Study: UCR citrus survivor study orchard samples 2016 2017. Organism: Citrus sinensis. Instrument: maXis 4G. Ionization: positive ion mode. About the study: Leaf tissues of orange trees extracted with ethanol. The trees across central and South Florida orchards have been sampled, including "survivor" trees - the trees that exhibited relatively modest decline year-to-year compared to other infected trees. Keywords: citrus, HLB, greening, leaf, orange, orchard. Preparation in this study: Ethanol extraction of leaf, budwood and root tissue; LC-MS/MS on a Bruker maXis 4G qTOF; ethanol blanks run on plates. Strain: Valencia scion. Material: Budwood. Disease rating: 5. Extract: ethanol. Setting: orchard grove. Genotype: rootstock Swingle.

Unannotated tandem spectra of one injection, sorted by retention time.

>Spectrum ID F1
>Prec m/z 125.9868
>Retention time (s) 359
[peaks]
> 84.0850:7
> 84.9612:100
> 88.0240:11
> 102.9707:9
> 116.9666:6
> 121.0007:10
> 125.9875:8
$$$$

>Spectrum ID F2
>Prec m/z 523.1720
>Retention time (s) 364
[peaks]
> 244.1039:1
> 265.0213:1
> 265.0834:100
> 266.0889:12
> 267.0956:2
> 281.0788:21
> 282.0829:3
> 283.0938:1
> 288.0879:2
> 296.0828:2
> 299.0905:7
> 300.0933:1
> 392.1346:1
> 399.1164:1
> 400.1283:2
> 507.4943:2
$$$$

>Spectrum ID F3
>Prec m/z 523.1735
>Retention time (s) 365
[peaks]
> 259.0973:3
> 260.0964:2
> 265.0421:3
> 265.0837:100
> 266.0865:17
> 267.0939:2
> 281.0792:23
> 282.0800:3
> 283.0921:2
> 296.0780:1
> 299.0876:7
> 300.0879:1
> 306.1057:1
> 322.1150:1
> 399.1206:2
> 400.1289:2
> 401.1222:2
> 521.1528:2
$$$$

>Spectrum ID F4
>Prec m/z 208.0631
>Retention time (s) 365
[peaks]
> 84.9632:11
> 143.9975:9
> 144.0261:5
> 147.0188:5
> 148.0441:5
> 156.0298:5
> 162.0430:6
> 167.0113:5
> 167.0431:13
> 174.9877:6
> 176.0425:100
> 176.0799:5
> 181.8235:6
> 185.0477:75
> 194.0522:28
> 198.0362:6
> 202.9816:5
> 208.0643:18
$$$$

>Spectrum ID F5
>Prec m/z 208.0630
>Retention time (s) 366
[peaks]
> 81.0643:5
> 143.9963:6
> 156.0287:6
> 167.0329:16
> 171.0829:8
> 171.9336:6
> 174.9838:6
> 175.0246:10
> 176.0406:100
> 176.2025:12
> 183.2152:5
> 185.0468:97
> 188.0600:8
> 194.0566:22
> 195.0781:4
> 198.0366:6
> 199.0320:6
> 208.0663:16
$$$$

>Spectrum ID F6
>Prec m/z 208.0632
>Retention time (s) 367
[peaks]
> 139.0308:10
> 140.0319:7
> 142.0795:5
> 162.0060:9
> 162.0458:5
> 167.0342:17
> 170.0766:6
> 170.1483:6
> 174.9879:7
> 176.0424:100
> 184.9699:5
> 185.0457:23
> 186.0621:6
> 194.0531:14
> 197.0609:11
> 198.0380:5
> 199.0607:14
> 208.0638:21
$$$$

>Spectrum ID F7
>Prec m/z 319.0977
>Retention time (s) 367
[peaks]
> 167.0338:6
> 202.0247:7
> 205.0505:6
> 229.0493:9
> 241.0842:9
> 243.0632:6
> 244.0718:5
> 259.0959:33
> 278.0687:14
> 281.0820:25
> 287.0771:45
> 288.0741:9
> 296.0822:83
> 299.0876:11
> 305.0868:100
> 306.0870:7
> 315.0537:8
> 317.0962:5
$$$$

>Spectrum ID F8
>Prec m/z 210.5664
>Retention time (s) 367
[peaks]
> 156.0255:3
> 158.0299:7
> 162.0450:4
> 167.0363:15
> 176.0429:100
> 177.0450:3
> 178.0370:3
> 185.0470:69
> 186.0421:4
> 187.0753:4
> 188.0530:4
> 194.0527:33
> 197.0553:17
> 199.0695:3
> 200.0522:5
> 206.0639:6
> 208.0646:15
> 209.0654:4
$$$$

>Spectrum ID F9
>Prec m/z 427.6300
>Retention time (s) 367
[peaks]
> 217.0497:14
> 243.0711:9
> 244.0681:13
> 259.0951:47
> 260.0900:8
> 287.0747:41
> 296.0807:58
> 305.0813:20
> 315.0544:12
> 333.0670:31
> 361.0563:11
> 379.0695:36
> 380.0749:12
> 407.1093:10
> 416.1234:100
> 417.1210:8
> 418.1269:13
> 425.1257:61
$$$$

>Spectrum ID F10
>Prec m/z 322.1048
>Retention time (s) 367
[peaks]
> 147.0210:2
> 161.0307:2
> 187.1432:2
> 245.0738:2
> 259.0972:3
> 260.1025:3
> 281.0776:100
> 282.0809:17
> 288.0785:2
> 288.3250:2
> 297.0869:2
> 298.0767:2
> 299.0509:2
> 299.0911:28
> 300.0938:5
> 302.0836:2
> 306.0918:4
> 314.0363:2
$$$$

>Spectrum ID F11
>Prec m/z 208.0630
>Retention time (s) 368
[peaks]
> 84.9637:16
> 102.9748:16
> 143.9979:34
> 146.0309:14
> 151.0100:14
> 162.0047:22
> 162.0511:14
> 167.0392:27
> 176.0422:100
> 184.9653:19
> 185.0459:49
> 186.0464:14
> 194.0552:20
> 195.0991:15
> 197.0508:12
> 199.0564:26
> 205.0503:13
> 208.0619:29
$$$$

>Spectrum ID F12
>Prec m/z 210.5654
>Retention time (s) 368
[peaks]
> 97.9881:7
> 115.9761:7
> 142.9927:9
> 147.0216:7
> 167.0378:42
> 170.0221:10
> 176.0418:96
> 176.9797:8
> 178.0372:6
> 185.0474:100
> 185.1943:7
> 186.0596:10
> 186.7842:7
> 188.0507:21
> 194.0538:25
> 197.0542:19
> 206.0637:13
> 208.0619:73
$$$$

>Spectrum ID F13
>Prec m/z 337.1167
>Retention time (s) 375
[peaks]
> 114.9117:4
> 125.0161:50
> 125.1426:4
> 127.0113:15
> 128.0656:4
> 129.0701:4
> 156.0803:5
> 159.1212:4
> 170.9931:4
> 171.1341:4
> 217.1595:8
> 235.1857:4
> 262.9455:4
> 289.2072:4
> 300.2302:5
> 303.1001:4
> 308.9073:5
> 337.1155:100
$$$$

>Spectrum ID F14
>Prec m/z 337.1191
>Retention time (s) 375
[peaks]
> 105.0465:3
> 107.0894:3
> 125.0146:25
> 127.0133:15
> 135.1189:3
> 139.0294:3
> 156.0799:3
> 159.1195:6
> 167.9485:4
> 177.1291:3
> 195.0477:3
> 235.1533:3
> 256.1075:3
> 258.8454:3
> 260.9220:3
> 298.2339:3
> 326.0995:3
> 337.1172:100
$$$$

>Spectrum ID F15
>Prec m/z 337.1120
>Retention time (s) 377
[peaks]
> 127.0132:13
> 137.0664:14
> 161.1393:11
> 171.0486:7
> 175.2153:11
> 209.1124:12
> 221.0960:7
> 243.1961:7
> 251.9107:10
> 262.0970:10
> 278.9047:12
> 308.8887:16
> 312.9195:14
> 318.8740:9
> 319.0767:8
> 334.8940:8
> 335.2198:29
> 337.1077:100
$$$$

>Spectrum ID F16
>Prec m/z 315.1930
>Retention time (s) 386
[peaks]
> 149.0584:20
> 174.8742:4
> 197.0357:4
> 203.0675:4
> 213.0569:4
> 227.0692:4
> 230.0860:4
> 240.1998:4
> 258.0745:5
> 267.1736:5
> 282.0852:7
> 286.0689:3
> 286.9125:3
> 290.0486:5
> 291.9025:9
> 300.0415:4
> 313.1655:4
> 315.1913:100
$$$$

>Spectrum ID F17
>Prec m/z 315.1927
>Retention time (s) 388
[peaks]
> 105.0342:5
> 134.0808:2
> 149.0603:11
> 150.0655:6
> 168.9920:3
> 194.8939:4
> 225.0282:4
> 231.8915:2
> 242.9467:3
> 263.1188:4
> 285.0680:3
> 286.0732:3
> 291.0846:5
> 294.8962:4
> 299.2395:3
> 303.9197:4
> 310.9161:6
> 315.1917:100
$$$$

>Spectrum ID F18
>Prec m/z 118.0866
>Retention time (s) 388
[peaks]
> 113.9641:5
> 118.0860:100
$$$$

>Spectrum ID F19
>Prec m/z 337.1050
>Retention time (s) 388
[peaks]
> 137.0594:5
> 141.9122:8
> 198.0810:5
> 215.1755:4
> 226.1039:4
> 237.1541:4
> 270.8800:4
> 272.8875:4
> 290.8924:4
> 294.9211:12
> 299.1297:7
> 308.9052:10
> 310.9168:4
> 313.9359:5
> 314.0326:5
> 317.0660:4
> 323.3855:7
> 337.1063:100
$$$$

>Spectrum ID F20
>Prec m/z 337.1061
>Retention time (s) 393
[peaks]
> 124.0515:8
> 135.0405:9
> 137.0532:8
> 180.9188:8
> 190.9580:8
> 211.9575:9
> 212.9223:8
> 250.9523:8
> 273.0786:8
> 277.9171:9
> 294.9177:18
> 300.8997:11
> 301.9004:9
> 306.9062:9
> 312.9131:8
> 316.0833:8
> 320.9149:14
> 337.1021:100
$$$$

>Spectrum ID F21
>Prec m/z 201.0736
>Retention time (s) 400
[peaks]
> 136.1049:28
> 158.9724:28
> 174.9878:50
> 176.9729:83
> 177.0439:29
> 178.0570:100
> 179.0411:35
> 181.9881:30
> 184.9426:30
> 187.0599:34
> 189.0538:49
> 190.0641:50
> 192.0562:28
> 192.0694:34
> 192.2327:30
> 194.9901:65
> 197.9912:29
> 201.0721:60
$$$$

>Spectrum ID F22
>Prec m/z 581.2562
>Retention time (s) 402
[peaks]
> 125.0956:4
> 131.0882:4
> 155.0392:3
> 187.0947:4
> 269.0357:5
> 277.2190:4
> 337.1069:7
> 339.2281:3
> 361.1913:3
> 380.3872:4
> 395.1691:7
> 406.8373:4
> 450.8616:4
> 520.5839:4
> 531.3672:4
> 547.7374:5
> 579.2636:19
> 581.2576:100
$$$$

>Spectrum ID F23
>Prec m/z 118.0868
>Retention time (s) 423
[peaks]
> 97.0271:10
> 118.0873:100
$$$$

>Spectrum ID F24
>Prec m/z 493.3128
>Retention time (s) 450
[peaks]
> 229.0771:6
> 321.1216:6
> 329.3720:7
> 331.3473:5
> 334.9041:5
> 354.8379:6
> 363.3956:7
> 368.8777:7
> 390.3440:6
> 404.1949:6
> 407.3726:7
> 419.1838:14
> 433.8062:8
> 466.8474:6
> 486.8385:6
> 487.7715:6
> 489.3148:8
> 493.3138:100
$$$$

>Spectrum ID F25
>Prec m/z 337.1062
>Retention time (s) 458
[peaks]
> 111.1182:11
> 198.1621:7
> 240.8995:8
> 242.9188:8
> 266.9506:7
> 280.0976:8
> 291.9634:7
> 292.9006:10
> 293.0380:11
> 295.3282:8
> 307.9234:9
> 308.9070:14
> 312.0085:8
> 318.0911:11
> 322.0971:7
> 330.9297:7
> 335.2224:7
> 337.1045:100
$$$$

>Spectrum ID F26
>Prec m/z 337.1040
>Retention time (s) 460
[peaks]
> 121.0642:8
> 147.1197:5
> 150.0607:6
> 165.0494:7
> 197.8998:6
> 266.8381:8
> 270.9201:7
> 289.0662:6
> 291.1855:6
> 292.9446:9
> 294.9063:10
> 305.8647:6
> 308.9083:13
> 310.9045:6
> 313.8938:10
> 322.9105:6
> 329.8742:7
> 337.1069:100
$$$$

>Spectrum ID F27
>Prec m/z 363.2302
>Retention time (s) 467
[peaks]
> 98.9841:100
> 116.9968:7
> 118.9197:10
> 134.9409:7
> 170.9633:6
> 172.9491:16
> 228.8551:6
> 241.0898:11
> 250.8627:6
> 250.9410:7
> 275.1669:7
> 300.8909:7
> 310.9211:14
> 312.8595:7
> 338.0217:11
> 338.9022:11
> 345.2093:10
> 361.2356:9
$$$$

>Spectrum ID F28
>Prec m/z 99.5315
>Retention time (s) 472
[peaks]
> 87.0069:52
> 88.0241:100
> 90.9479:44
> 96.0093:42
> 97.0289:84
$$$$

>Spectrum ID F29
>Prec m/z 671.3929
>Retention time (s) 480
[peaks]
> 81.0314:4
> 125.0581:12
> 143.0701:2
> 163.1463:2
> 203.1822:2
> 243.1724:17
> 244.1775:4
> 261.1847:3
> 327.1628:3
> 345.2398:71
> 346.2426:29
> 347.2479:5
> 349.1411:100
> 350.1432:14
> 367.1540:2
> 390.1678:2
> 485.1839:3
> 671.3875:2
$$$$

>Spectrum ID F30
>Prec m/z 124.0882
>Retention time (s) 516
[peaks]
> 81.0688:6
> 84.9586:16
> 118.0367:7
> 124.0872:100
$$$$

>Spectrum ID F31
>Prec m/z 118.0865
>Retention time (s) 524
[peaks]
> 94.9431:5
> 118.0876:100
$$$$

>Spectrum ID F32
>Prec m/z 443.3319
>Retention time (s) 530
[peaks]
> 91.0540:7
> 230.0931:9
> 291.0026:8
> 306.8951:7
> 313.8483:18
> 334.9696:8
> 353.9717:10
> 360.8625:14
> 363.1938:7
> 368.2112:14
> 384.0288:10
> 388.3610:9
> 399.9500:8
> 403.1891:33
> 412.8550:9
> 416.0925:10
> 435.9415:9
> 443.3321:100
$$$$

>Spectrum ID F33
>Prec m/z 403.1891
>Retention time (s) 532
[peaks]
> 97.0647:8
> 162.1004:9
> 176.9382:8
> 201.0147:8
> 232.0927:13
> 261.0712:10
> 290.9018:17
> 330.3846:9
> 343.0362:9
> 350.8681:13
> 356.9831:9
> 360.1972:8
> 361.8453:12
> 362.8746:16
> 368.3724:12
> 401.2270:9
> 401.3126:9
> 403.1842:100
$$$$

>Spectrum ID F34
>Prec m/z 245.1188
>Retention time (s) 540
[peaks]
> 147.0483:49
> 155.0606:49
> 161.9891:71
> 177.0552:100
> 187.0377:53
> 188.0746:47
> 189.0545:47
> 190.0549:59
> 193.0401:57
> 212.1352:45
> 221.1500:71
> 221.9029:47
> 221.9454:65
> 222.9437:80
> 223.9696:49
> 230.0903:49
> 230.8983:69
> 230.9293:59
$$$$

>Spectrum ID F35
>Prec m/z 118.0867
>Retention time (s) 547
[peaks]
> 97.0150:7
> 118.0847:100
$$$$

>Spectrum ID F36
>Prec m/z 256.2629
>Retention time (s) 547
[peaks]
> 134.1100:5
> 174.9937:5
> 175.1095:4
> 183.0639:6
> 183.9082:7
> 189.0436:4
> 205.0530:9
> 206.9758:6
> 217.0499:11
> 217.1473:6
> 227.0681:9
> 229.0392:9
> 230.8794:6
> 234.9394:8
> 243.0649:5
> 251.9464:5
> 252.9595:10
> 256.2614:100
$$$$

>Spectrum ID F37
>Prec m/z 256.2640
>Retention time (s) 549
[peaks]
> 162.0463:15
> 170.0498:9
> 174.0740:11
> 201.0573:13
> 205.0508:12
> 209.0889:14
> 217.0509:18
> 220.1435:14
> 222.9680:10
> 227.0739:9
> 229.0493:15
> 231.9444:13
> 236.9436:11
> 240.7290:9
> 245.0582:11
> 249.9170:9
> 252.9509:21
> 256.2601:100
$$$$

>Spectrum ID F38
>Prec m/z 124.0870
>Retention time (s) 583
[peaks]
> 84.9567:4
> 124.0887:100
$$$$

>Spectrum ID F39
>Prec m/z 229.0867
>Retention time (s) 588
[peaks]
> 115.0530:4
> 143.0482:4
> 159.0434:5
> 174.1690:5
> 175.0363:10
> 186.0609:3
> 186.9610:3
> 187.0394:8
> 189.0540:3
> 195.1441:3
> 201.1152:4
> 204.9930:5
> 208.0712:5
> 213.0534:14
> 218.9480:3
> 221.0488:4
> 226.0763:4
> 229.0888:100
$$$$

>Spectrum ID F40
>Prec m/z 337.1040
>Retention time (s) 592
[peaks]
> 225.8987:9
> 236.0136:15
> 243.0987:13
> 265.1077:9
> 271.0175:10
> 279.0499:11
> 280.8653:12
> 289.9001:10
> 302.9555:14
> 305.3741:11
> 308.9005:15
> 310.8479:9
> 317.9077:10
> 324.8722:16
> 324.9177:15
> 331.2134:8
> 335.2510:13
> 337.1048:100
$$$$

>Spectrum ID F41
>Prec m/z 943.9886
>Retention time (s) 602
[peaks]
> 140.0697:12
> 149.0132:13
> 402.3037:8
> 470.2388:11
> 534.2021:8
> 572.6486:10
> 649.7321:8
> 663.8484:12
> 684.7186:14
> 693.6485:9
> 698.9816:8
> 710.3896:9
> 729.6885:11
> 759.7117:10
> 854.0955:8
> 867.5640:13
> 876.1346:8
> 943.9922:100
$$$$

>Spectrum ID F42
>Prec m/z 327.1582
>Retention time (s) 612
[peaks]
> 95.0864:11
> 111.1195:14
> 141.9824:9
> 159.0567:15
> 167.0607:8
> 169.0662:9
> 185.1068:14
> 196.0508:10
> 209.0930:9
> 211.0831:12
> 241.1303:9
> 253.0852:10
> 254.0905:12
> 264.9055:10
> 285.1184:11
> 297.1079:14
> 298.8233:10
> 327.1561:100
$$$$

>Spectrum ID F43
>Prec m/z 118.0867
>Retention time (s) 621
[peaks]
> 94.9467:6
> 118.0877:100
$$$$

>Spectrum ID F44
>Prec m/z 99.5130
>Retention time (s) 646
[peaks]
> 79.0010:74
> 97.0111:100
$$$$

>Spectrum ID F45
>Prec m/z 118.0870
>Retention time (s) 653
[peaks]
> 94.9400:4
> 118.0866:100
$$$$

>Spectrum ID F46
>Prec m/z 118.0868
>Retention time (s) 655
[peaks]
> 112.9520:10
> 118.0874:100
$$$$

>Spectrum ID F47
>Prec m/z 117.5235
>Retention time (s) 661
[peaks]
> 76.9340:71
> 92.9405:61
> 94.0108:71
> 94.9442:100
> 112.9571:61
$$$$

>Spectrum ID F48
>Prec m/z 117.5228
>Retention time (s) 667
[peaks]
> 93.9577:77
> 105.0169:100
> 108.9455:91
$$$$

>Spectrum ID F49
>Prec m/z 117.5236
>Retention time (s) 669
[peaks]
> 89.9064:28
> 94.9449:100
> 104.0204:40
$$$$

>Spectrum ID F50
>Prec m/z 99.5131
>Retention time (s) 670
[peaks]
> 88.0034:37
> 97.0102:81
> 97.5105:15
> 99.5128:100
$$$$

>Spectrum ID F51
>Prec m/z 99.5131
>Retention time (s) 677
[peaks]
> 74.9368:28
> 89.0026:28
> 97.0096:100
> 98.0094:79
$$$$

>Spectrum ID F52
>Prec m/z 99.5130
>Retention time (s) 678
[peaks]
> 79.0008:18
> 97.0090:100
$$$$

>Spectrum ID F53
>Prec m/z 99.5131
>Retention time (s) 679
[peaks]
> 78.9978:28
> 88.0059:29
> 89.5028:20
> 97.0098:23
> 99.5143:100
$$$$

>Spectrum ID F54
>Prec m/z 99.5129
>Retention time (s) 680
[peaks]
> 88.0031:12
> 88.0210:15
> 92.9478:14
> 97.0104:100
$$$$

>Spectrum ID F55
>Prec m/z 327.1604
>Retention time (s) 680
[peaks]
> 135.1202:28
> 137.1235:32
> 203.0302:50
> 213.0541:39
> 219.0771:39
> 220.8792:31
> 233.9055:37
> 235.8980:30
> 239.0670:41
> 239.1151:28
> 253.0829:31
> 261.8927:51
> 267.2739:34
> 269.0813:36
> 271.0985:65
> 279.9056:100
> 282.9049:29
> 285.1177:54
$$$$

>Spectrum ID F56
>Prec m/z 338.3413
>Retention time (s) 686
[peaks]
> 125.1317:11
> 127.1448:9
> 149.1298:12
> 180.1094:12
> 191.9060:11
> 226.2200:13
> 243.8986:6
> 281.0818:11
> 291.8731:5
> 307.3720:15
> 312.9161:16
> 321.0552:13
> 321.1113:15
> 321.2564:16
> 321.3044:22
> 321.9212:6
> 331.8584:10
> 338.3460:100
$$$$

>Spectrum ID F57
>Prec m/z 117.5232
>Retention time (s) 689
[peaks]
> 116.9698:100
> 117.0758:18
> 117.9584:14
> 117.9771:33
$$$$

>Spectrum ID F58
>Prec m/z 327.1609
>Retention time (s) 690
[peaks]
> 166.0710:55
> 194.8703:61
> 220.8519:45
> 230.8957:51
> 233.9030:100
> 240.0808:53
> 241.0514:51
> 245.8827:53
> 253.0820:63
> 257.0152:67
> 260.0981:45
> 261.8858:61
> 262.8906:53
> 271.0999:80
> 279.9042:100
> 281.8832:47
> 285.1079:57
> 297.1113:61
$$$$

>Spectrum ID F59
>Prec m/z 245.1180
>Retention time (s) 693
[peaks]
> 115.9645:8
> 118.9563:7
> 124.0867:7
> 173.9677:6
> 180.9611:5
> 185.8782:11
> 188.0782:12
> 189.0510:10
> 192.9109:14
> 196.0090:5
> 201.0573:11
> 221.9854:13
> 226.1737:5
> 228.9006:7
> 233.9006:10
> 238.9085:10
> 240.8763:7
> 245.1206:100
$$$$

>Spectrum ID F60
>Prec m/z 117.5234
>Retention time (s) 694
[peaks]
> 116.0700:11
> 116.9675:54
> 117.0642:13
> 117.9599:100
$$$$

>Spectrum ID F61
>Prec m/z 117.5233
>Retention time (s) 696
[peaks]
> 116.9719:100
> 117.0736:12
> 117.9606:38
> 117.9802:28
$$$$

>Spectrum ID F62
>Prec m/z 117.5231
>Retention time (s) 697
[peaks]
> 94.9353:75
> 96.9475:100
> 97.0145:96
> 99.0422:96
$$$$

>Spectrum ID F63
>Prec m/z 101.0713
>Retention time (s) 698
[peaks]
> 83.0851:5
> 88.0259:18
> 89.0004:7
> 98.0091:24
> 101.0721:100
$$$$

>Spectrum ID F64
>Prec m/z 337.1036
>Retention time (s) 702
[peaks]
> 103.0676:9
> 117.9588:11
> 124.0021:8
> 160.0078:7
> 186.9790:8
> 274.8639:7
> 288.8772:12
> 306.8749:7
> 311.8826:9
> 313.8909:16
> 319.1927:9
> 322.3028:6
> 333.8669:7
> 335.2590:5
> 337.1020:100
$$$$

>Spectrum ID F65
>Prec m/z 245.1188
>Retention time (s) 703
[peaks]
> 115.9632:46
> 117.9621:46
> 131.0432:90
> 135.9936:42
> 157.0708:56
> 162.9100:58
> 184.8954:40
> 188.0732:50
> 189.0563:54
> 201.0529:48
> 203.1240:73
> 217.9040:42
> 227.0839:63
> 235.0196:40
> 235.8910:42
> 238.8719:100
> 238.9237:92
> 243.0961:56
$$$$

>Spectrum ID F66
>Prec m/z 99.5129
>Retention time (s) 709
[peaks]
> 88.0073:60
> 97.0120:40
> 99.5129:100
$$$$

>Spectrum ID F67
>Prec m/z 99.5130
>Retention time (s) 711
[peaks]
> 88.0028:17
> 94.9442:17
> 97.0116:100
$$$$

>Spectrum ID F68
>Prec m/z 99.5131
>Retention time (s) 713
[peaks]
> 78.9991:22
> 88.0069:61
> 97.0113:100
$$$$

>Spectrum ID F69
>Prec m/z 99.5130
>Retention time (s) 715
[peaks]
> 87.9979:27
> 97.0108:100
> 99.5090:16
$$$$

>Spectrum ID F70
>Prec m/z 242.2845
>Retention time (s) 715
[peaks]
> 90.9760:68
> 128.0622:66
> 131.0507:61
> 141.9835:74
> 155.0840:55
> 159.0402:47
> 168.0511:89
> 170.1167:68
> 172.1159:76
> 185.8830:63
> 187.0373:61
> 188.0733:58
> 202.1106:61
> 203.0716:58
> 213.0517:42
> 225.2098:61
> 228.0865:74
> 238.9218:100
$$$$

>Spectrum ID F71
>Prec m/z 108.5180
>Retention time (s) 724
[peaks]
> 86.3932:35
> 86.6654:16
> 95.5112:21
> 98.0134:82
> 98.5163:36
> 99.5140:78
> 100.4994:29
> 108.5168:100
$$$$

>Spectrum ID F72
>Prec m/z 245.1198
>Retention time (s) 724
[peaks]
> 80.9521:97
> 115.0488:62
> 116.9722:81
> 118.9720:68
> 124.0892:59
> 145.0609:65
> 162.0880:59
> 165.0816:49
> 185.0707:97
> 186.1040:62
> 188.0477:59
> 198.1838:100
> 210.8927:51
> 211.8809:62
> 228.8869:54
> 229.0914:49
> 232.8781:43
> 238.8854:59
$$$$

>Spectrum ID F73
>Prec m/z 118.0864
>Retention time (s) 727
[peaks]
> 76.9352:10
> 118.0861:100
$$$$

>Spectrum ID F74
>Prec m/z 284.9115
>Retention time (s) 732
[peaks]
> 80.9475:13
> 115.9651:24
> 116.9707:15
> 147.0532:11
> 210.8871:18
> 215.8904:18
> 228.8959:22
> 230.8590:11
> 233.8950:30
> 234.8980:18
> 236.9300:19
> 245.8852:15
> 251.9151:28
> 261.8949:100
> 265.9641:13
> 279.9075:65
> 281.9078:13
> 282.7087:11
$$$$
